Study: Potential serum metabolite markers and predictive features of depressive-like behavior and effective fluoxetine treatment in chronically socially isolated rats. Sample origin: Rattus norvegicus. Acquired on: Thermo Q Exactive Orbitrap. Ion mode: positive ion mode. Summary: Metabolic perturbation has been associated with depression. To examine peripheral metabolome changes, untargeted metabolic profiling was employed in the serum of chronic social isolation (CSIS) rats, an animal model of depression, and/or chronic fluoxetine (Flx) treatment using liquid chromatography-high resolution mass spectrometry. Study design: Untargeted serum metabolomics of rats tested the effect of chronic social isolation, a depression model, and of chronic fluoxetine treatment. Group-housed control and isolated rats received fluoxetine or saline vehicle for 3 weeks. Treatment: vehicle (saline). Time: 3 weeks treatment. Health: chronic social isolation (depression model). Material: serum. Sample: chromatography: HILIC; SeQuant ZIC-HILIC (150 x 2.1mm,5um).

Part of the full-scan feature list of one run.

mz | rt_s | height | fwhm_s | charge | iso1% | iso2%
458.9440 | 690 | 1.3e5 | 42 | - | - | -
271.9804 | 690 | 1.3e5 | 49 | - | - | -
446.9327 | 690 | 1.2e5 | 29 | - | - | -
226.9899 | 690 | 9.7e4 | 29 | - | - | -
805.3441 | 693 | 9.8e5 | 26 | - | - | -
737.3571 | 693 | 8.0e5 | 32 | 2 | 52 | -
845.8442 | 693 | 6.0e5 | 26 | - | - | -
173.0781 | 693 | 3.6e5 | 129 | - | - | -
184.0939 | 693 | 2.9e5 | 23 | - | - | -
744.3641 | 693 | 2.4e5 | 32 | - | - | -
717.8796 | 693 | 2.2e5 | 42 | - | - | -
518.3201 | 693 | 1.4e5 | 19 | - | - | -
242.0748 | 693 | 1.3e5 | 36 | - | - | -
153.9906 | 696 | 1.5e6 | 13 | - | - | -
289.9649 | 696 | 1.3e6 | 10 | - | - | -
140.0679 | 696 | 1.1e6 | 19 | - | - | -
110.0268 | 696 | 7.6e5 | 10 | - | - | -
678.9003 | 696 | 3.1e5 | 45 | - | - | -
160.0754 | 696 | 2.7e5 | 13 | - | - | -
64.0220 | 696 | 1.4e5 | 26 | - | - | -
826.8556 | 696 | 1.2e5 | 19 | - | - | -
532.8935 | 700 | 4.4e5 | 36 | - | - | -
64.0190 | 700 | 4.0e5 | 49 | - | - | -
105.0485 | 700 | 2.6e5 | 39 | - | - | -
514.9203 | 700 | 1.1e5 | 23 | - | - | -
866.8631 | 700 | 9.2e4 | 26 | - | - | -
231.1200 | 700 | 7.6e4 | 23 | - | - | -
689.9164 | 703 | 1.5e6 | 13 | - | - | -
64.0179 | 703 | 1.3e6 | 13 | 1 | 7 | -
757.9037 | 703 | 1.1e6 | 13 | - | - | -
260.0111 | 703 | 1.0e6 | 10 | - | - | -
825.8907 | 703 | 1.0e6 | 10 | - | - | -
151.0475 | 703 | 7.9e5 | 10 | - | - | -
696.3887 | 703 | 3.6e5 | 10 | - | - | -
154.0739 | 703 | 3.1e5 | 10 | - | - | -
662.3950 | 703 | 2.8e5 | 13 | - | - | -
798.8733 | 703 | 2.3e5 | 16 | - | - | -
90.9818 | 703 | 1.7e5 | 42 | - | - | -
299.1819 | 703 | 9.1e4 | 20 | - | - | -
241.0165 | 706 | 7.6e5 | 13 | - | - | -
